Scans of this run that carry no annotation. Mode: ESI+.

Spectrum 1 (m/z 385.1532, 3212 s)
DOMINANT, 20-100%: [73.0500, 91.0021, 149.0600, 166.9490, 221.0940, 223.0790, 224.8890, 225.1970, 225.8741, 226.9970, 240.1680, 241.1020, 298.1801, 299.1180, 300.9830, 358.6830]
INTERMEDIATE, 5-20%: [102.0500, 150.9211, 169.1091, 222.1070, 238.8280, 359.2130]

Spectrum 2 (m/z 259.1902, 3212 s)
DOMINANT, 20-100%: [56.9491, 58.9970, 68.9421, 71.0550, 80.9920, 95.1170, 98.9470, 101.1310, 107.1450, 111.0750, 121.1031, 122.9600, 128.9111, 147.1670, 160.9200, 163.1281, 175.0950, 187.2050, 189.1540, 199.0800, 202.9480, 217.0490]

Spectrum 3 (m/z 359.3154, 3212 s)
DOMINANT, 20-100%: [99.0151]
INTERMEDIATE, 5-20%: [54.9161, 56.9980, 95.0990, 270.1050]
MINOR, 0-5%: [71.0731, 81.0670, 84.9840, 97.0230, 226.1410, 269.0440, 341.1610]

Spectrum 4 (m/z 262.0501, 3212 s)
DOMINANT, 20-100%: [68.9960, 98.9781, 103.1261, 155.1230, 158.9690, 159.8920, 177.8580, 178.2001, 218.0681, 219.8700, 244.1690]
INTERMEDIATE, 5-20%: [54.9170, 70.9471, 121.0191, 134.9560, 141.0131, 171.0750, 171.8911, 173.1481, 174.0211, 204.0490, 214.2100]

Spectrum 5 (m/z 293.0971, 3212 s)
DOMINANT, 20-100%: [122.9960, 149.0001]
INTERMEDIATE, 5-20%: [56.9060, 59.0060, 69.0970, 95.0540, 121.1050, 191.1120, 196.9601, 233.0780, 247.2110, 265.0880]
MINOR, 0-5%: [81.0260, 82.8831, 96.9340, 100.8560, 165.2100, 177.2091, 195.0751, 219.1420, 250.9581, 274.8481]

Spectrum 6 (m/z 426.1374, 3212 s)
DOMINANT, 20-100%: [88.0411, 101.0490, 229.0280, 271.1910, 348.9550, 356.1420]
INTERMEDIATE, 5-20%: [69.0670, 81.0450, 85.9691, 88.9300, 101.9980, 132.8750, 135.0951, 142.0210, 145.8401, 270.7440, 320.1431, 353.9120, 354.6551, 355.0650, 384.2010, 408.1580]

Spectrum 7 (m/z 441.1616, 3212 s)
DOMINANT, 20-100%: [99.0321, 352.1680]
INTERMEDIATE, 5-20%: [356.7560, 370.7600]
MINOR, 0-5%: [88.0950, 398.7550]

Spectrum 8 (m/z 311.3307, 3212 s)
DOMINANT, 20-100%: [221.0271, 225.0531, 238.9830]
INTERMEDIATE, 5-20%: [57.0071, 69.0430, 71.0360, 73.0201, 91.0400, 226.9560]
MINOR, 0-5%: [83.0600, 111.0840]

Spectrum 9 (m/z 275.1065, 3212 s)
DOMINANT, 20-100%: [56.9290, 105.1400, 257.1740]
INTERMEDIATE, 5-20%: [68.9190, 71.0550, 83.0350, 85.0511, 106.9860, 108.9271, 111.1100, 121.1061, 123.1071, 144.9451, 149.0750, 159.1400, 161.0280, 163.0690, 175.2020, 196.8360, 197.1841, 201.1341, 239.0480]

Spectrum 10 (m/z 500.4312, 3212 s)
DOMINANT, 20-100%: [74.0810, 102.0520]
INTERMEDIATE, 5-20%: [59.0330, 88.0951, 117.0191, 402.7230]
MINOR, 0-5%: [56.9220, 202.1280]

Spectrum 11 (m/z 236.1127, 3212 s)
DOMINANT, 20-100%: [56.9860, 57.9761, 95.0281, 102.1401, 140.9231, 179.1320, 180.1140, 219.0531]
INTERMEDIATE, 5-20%: [59.0180, 70.9251, 77.0690, 105.0000, 106.9270, 132.9230, 158.9890, 218.2300]
MINOR, 0-5%: [42.9741, 116.9620, 124.9761, 134.9570, 135.8500, 194.1660]

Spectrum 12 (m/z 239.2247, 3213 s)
DOMINANT, 20-100%: [57.0090, 89.0280, 90.9471, 105.0070, 221.0610]
INTERMEDIATE, 5-20%: [54.9390, 59.0210, 68.9550, 71.0761, 73.0460, 81.0130, 82.9350, 95.0380, 107.0340, 109.1130, 119.1340, 123.1250, 132.9350, 145.8700, 148.9290, 163.0800, 193.1611]

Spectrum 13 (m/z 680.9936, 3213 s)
DOMINANT, 20-100%: [221.2540, 299.0590, 387.8090, 389.0370, 430.7170, 471.9070, 472.7780, 514.8210, 515.1270, 529.6801, 530.2231, 531.1761, 554.8820, 556.7810, 557.1340, 557.4920, 588.9700]
INTERMEDIATE, 5-20%: [402.7020, 404.0870, 429.3510, 431.0870, 446.3921]

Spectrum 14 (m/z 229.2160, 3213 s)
DOMINANT, 20-100%: [100.0790]
INTERMEDIATE, 5-20%: [69.0240, 114.1100, 115.0771]
MINOR, 0-5%: [56.9140, 83.0320]

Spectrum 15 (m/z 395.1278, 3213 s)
DOMINANT, 20-100%: [56.9650, 86.9790, 88.9780, 121.0580, 158.9710, 196.9700, 225.0620, 301.2370, 334.9460]
INTERMEDIATE, 5-20%: [70.9950, 95.1270, 101.9810, 103.1050, 297.0010, 300.8660, 309.9771, 311.1420, 317.1810, 336.1780, 337.1251, 352.8720, 363.0460]

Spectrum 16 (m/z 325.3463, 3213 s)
DOMINANT, 20-100%: [56.9440, 69.0111, 83.0260, 95.1051, 97.0520, 109.0961, 283.2010, 307.1010]
INTERMEDIATE, 5-20%: [55.0060, 80.9150, 88.9681, 111.0670, 115.1350, 127.0611, 187.0810, 189.0610, 205.0650, 211.0940, 226.8130, 229.1280, 235.0970, 246.8620]

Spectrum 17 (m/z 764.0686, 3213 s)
DOMINANT, 20-100%: [88.0760, 89.0991, 102.9301, 121.1300, 183.9951, 400.9000, 454.8221, 479.3330, 479.8320, 481.1510, 486.0131, 513.6151, 550.9130, 555.2640, 625.3450, 626.1490, 705.7330, 707.4770, 737.9420]
INTERMEDIATE, 5-20%: [429.4370, 477.0370, 734.2630]

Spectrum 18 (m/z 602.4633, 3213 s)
DOMINANT, 20-100%: [102.1351, 412.8280, 454.6770]
INTERMEDIATE, 5-20%: [91.0480, 109.1500, 227.0880, 236.0670, 263.2750, 371.7280, 399.8360, 411.2821, 428.0291, 455.0020, 469.6780, 469.9960, 471.0280, 496.6030, 511.9190, 538.8080, 554.5101, 562.6010, 584.3440]

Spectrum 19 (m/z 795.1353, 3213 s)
DOMINANT, 20-100%: [102.1081]
INTERMEDIATE, 5-20%: [103.1320, 184.0830, 509.9311, 524.8851, 551.9210, 584.0840]
MINOR, 0-5%: [123.0231, 483.0350, 525.7170, 555.8911, 556.8870]

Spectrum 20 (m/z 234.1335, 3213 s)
DOMINANT, 20-100%: [110.9930, 155.0620, 173.0750, 217.0780, 234.1330]
INTERMEDIATE, 5-20%: [54.9510, 57.0070, 71.0150, 82.9630, 88.9910, 93.1111, 98.9811, 101.0810, 117.0920, 129.0710, 133.0151, 147.0970, 177.7800, 178.2050, 198.9820, 206.1451, 216.1830]

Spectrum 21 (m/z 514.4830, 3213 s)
DOMINANT, 20-100%: [70.0060, 101.0050, 102.0521, 120.9810, 201.9970, 212.9420, 357.7800, 371.9330, 372.3440, 384.8230, 385.9020, 386.2530, 398.4530, 399.1320, 400.1030, 403.2370, 403.7090, 420.8900, 442.7691, 455.0261, 486.7010, 497.1370]

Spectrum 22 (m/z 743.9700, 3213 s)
DOMINANT, 20-100%: [88.0821, 184.0131, 286.3070, 386.7200, 414.7390, 471.5120, 498.8730, 513.7910, 528.3060, 540.8220, 622.8250]
INTERMEDIATE, 5-20%: [347.0730, 358.7210, 401.7291, 413.7081, 429.6830, 444.8050, 456.9710, 471.0750, 472.0401, 527.8441, 538.9850]

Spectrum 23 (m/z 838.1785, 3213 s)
DOMINANT, 20-100%: [101.9830, 510.7851, 525.8701, 552.9871]
INTERMEDIATE, 5-20%: [173.7940, 183.9831, 372.0120, 374.4120, 382.8070, 401.0540, 441.7970, 466.8621, 467.8981, 468.8700, 470.9761, 511.0920, 551.9421, 584.7471, 585.0590, 654.4510, 729.2131, 820.8030]

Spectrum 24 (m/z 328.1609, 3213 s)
DOMINANT, 20-100%: [221.1000, 225.0330, 239.0181, 328.1601]
INTERMEDIATE, 5-20%: [56.9981, 73.0211, 88.1050, 98.9660]
MINOR, 0-5%: [90.0570, 91.0940, 232.9591, 233.8951, 240.0010, 243.1541, 245.8441]

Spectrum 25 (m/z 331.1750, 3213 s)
DOMINANT, 20-100%: [98.9640]
INTERMEDIATE, 5-20%: [56.9010, 71.0400, 73.0720, 81.0880, 82.9770, 85.0220, 90.9990, 92.0140, 95.1140, 96.9801, 108.0850, 109.1150, 148.9840, 271.2370, 313.2640]
MINOR, 0-5%: [87.1141, 116.9761, 177.0390, 224.2160, 229.2191, 295.1030]

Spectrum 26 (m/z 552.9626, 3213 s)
DOMINANT, 20-100%: [356.7860, 384.7850, 426.8220, 468.9450]
INTERMEDIATE, 5-20%: [383.7180, 510.9900]
MINOR, 0-5%: [223.2061, 239.9960]

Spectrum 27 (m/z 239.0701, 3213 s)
DOMINANT, 20-100%: [56.9701, 73.0270, 89.0141, 91.0370, 95.0830, 102.0930, 105.0350, 220.9751]
INTERMEDIATE, 5-20%: [54.9270, 59.0340, 67.0030, 68.8831, 71.0131, 83.0681, 97.0630, 109.1380, 121.0781, 123.0610, 132.9920, 163.0981, 182.9811, 210.9920]

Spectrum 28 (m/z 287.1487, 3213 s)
DOMINANT, 20-100%: [56.8980, 69.0321, 80.9950, 99.0210, 109.0170, 111.0850, 125.0170, 147.0200, 171.0070, 269.0160]
INTERMEDIATE, 5-20%: [54.8960, 71.0000, 72.9500, 83.0350, 123.0810, 133.0990, 135.1540, 149.0871, 161.0900, 175.1111, 191.0860, 245.1661]

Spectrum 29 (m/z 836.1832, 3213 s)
DOMINANT, 20-100%: [184.0880, 550.8101]
INTERMEDIATE, 5-20%: [86.0130, 149.0160, 173.2100, 301.8820, 357.9620, 398.9210, 443.4331, 466.7390, 479.7460, 481.9040, 507.5250, 511.9431, 551.2050, 568.6841, 576.4120, 583.0450, 650.9420, 684.0000, 698.0861, 776.4750]

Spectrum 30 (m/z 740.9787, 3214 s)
DOMINANT, 20-100%: [184.1331, 335.1640, 361.0331, 396.8130, 423.7870, 452.1770, 466.8910, 493.7220, 535.7991, 617.8391]
INTERMEDIATE, 5-20%: [73.9970, 220.8251, 275.2401, 386.7010, 438.7561, 465.9300, 494.5430, 507.7250, 523.5940, 560.6250, 619.3480, 621.0790]

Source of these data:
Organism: Homo sapiens
Acquired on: Orbitrap Eclipse
Preparation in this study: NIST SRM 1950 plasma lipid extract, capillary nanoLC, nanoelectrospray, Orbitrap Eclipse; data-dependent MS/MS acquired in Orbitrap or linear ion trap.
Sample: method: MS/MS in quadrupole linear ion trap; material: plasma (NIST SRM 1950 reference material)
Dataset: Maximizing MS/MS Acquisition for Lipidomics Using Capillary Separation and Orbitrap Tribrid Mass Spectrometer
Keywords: lipidomics, nanoLC, tribrid instrument
MassIVE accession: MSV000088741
